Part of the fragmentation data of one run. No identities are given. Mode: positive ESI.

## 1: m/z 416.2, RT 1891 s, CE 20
119.1[100]

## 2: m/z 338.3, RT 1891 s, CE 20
90.1[74]
338.4[100]

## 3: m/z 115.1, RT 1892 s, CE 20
70.1[68]
72.1[100]

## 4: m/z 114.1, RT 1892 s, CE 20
114.1[100]

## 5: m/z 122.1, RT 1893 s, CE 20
122.1[100]

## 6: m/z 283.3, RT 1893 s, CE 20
265.0[100]

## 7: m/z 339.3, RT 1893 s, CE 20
90.1[100]

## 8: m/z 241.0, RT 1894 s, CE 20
160.1[100]

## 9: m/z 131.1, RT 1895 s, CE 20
86.1[100]

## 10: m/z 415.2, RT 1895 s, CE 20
119.1[100]

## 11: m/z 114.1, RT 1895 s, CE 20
70.1[100]
114.1[77]

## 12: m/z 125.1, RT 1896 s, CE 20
125.1[100]

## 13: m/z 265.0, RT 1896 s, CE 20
224.0[49]
242.0[34]
251.0[100]

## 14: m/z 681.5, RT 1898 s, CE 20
607.4[30]
663.5[100]
664.5[56]
665.5[17]

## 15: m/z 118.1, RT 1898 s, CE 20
72.1[100]

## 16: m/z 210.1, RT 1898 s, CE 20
168.1[100]

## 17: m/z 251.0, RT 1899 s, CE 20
197.0[46]
224.0[100]
242.0[73]
251.0[47]

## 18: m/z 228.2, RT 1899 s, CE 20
81.1[44]
83.1[36]
95.1[100]
97.1[33]
109.1[41]
175.2[33]

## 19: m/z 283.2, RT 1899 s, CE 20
73.0[100]

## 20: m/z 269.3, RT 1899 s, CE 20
224.0[58]
242.0[46]
251.0[100]
252.0[19]

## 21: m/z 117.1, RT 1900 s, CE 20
70.1[32]
72.1[100]

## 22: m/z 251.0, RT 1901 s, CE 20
197.0[50]
224.0[100]
242.0[86]
251.0[51]

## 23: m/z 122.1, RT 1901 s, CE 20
122.1[100]

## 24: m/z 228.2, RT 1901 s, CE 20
67.1[40]
69.1[34]
81.1[44]
83.1[39]
95.1[100]
109.1[63]

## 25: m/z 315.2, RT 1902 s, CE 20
91.1[100]
95.1[36]
149.0[29]
297.3[31]
315.2[42]

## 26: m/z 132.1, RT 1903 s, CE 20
69.1[21]
86.1[100]

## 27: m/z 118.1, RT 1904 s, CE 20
72.1[100]

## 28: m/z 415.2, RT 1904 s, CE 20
119.1[100]

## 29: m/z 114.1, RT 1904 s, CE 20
70.1[100]
114.1[100]

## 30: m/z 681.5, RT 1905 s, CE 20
607.4[25]
663.5[100]
664.5[46]
665.5[14]

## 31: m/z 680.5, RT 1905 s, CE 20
607.4[17]
608.4[10]
663.5[100]
664.5[41]
665.5[14]

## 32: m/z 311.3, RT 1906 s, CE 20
91.1[100]
149.0[31]
311.2[33]

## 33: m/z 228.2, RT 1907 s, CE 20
67.1[50]
69.1[31]
81.1[59]
95.1[100]
109.1[65]

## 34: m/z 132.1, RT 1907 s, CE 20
86.1[100]

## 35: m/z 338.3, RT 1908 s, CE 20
90.1[100]
338.3[73]

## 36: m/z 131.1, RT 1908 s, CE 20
86.1[100]

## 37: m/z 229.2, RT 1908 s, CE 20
67.1[38]
69.1[49]
95.1[100]
109.1[53]

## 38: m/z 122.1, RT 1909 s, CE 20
122.1[100]

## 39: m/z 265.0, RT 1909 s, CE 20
224.0[46]
242.0[40]
251.0[100]
252.0[28]

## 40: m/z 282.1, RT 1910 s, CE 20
282.1[100]

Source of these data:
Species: Homo sapiens
Acquired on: Bruker Impact II QqTOF
Clinical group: compensated NAFLD-related cirrhosis
Method: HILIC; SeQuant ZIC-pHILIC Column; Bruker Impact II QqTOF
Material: serum
This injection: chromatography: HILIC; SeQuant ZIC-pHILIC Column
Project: Cirrhosis-related metabolomics study
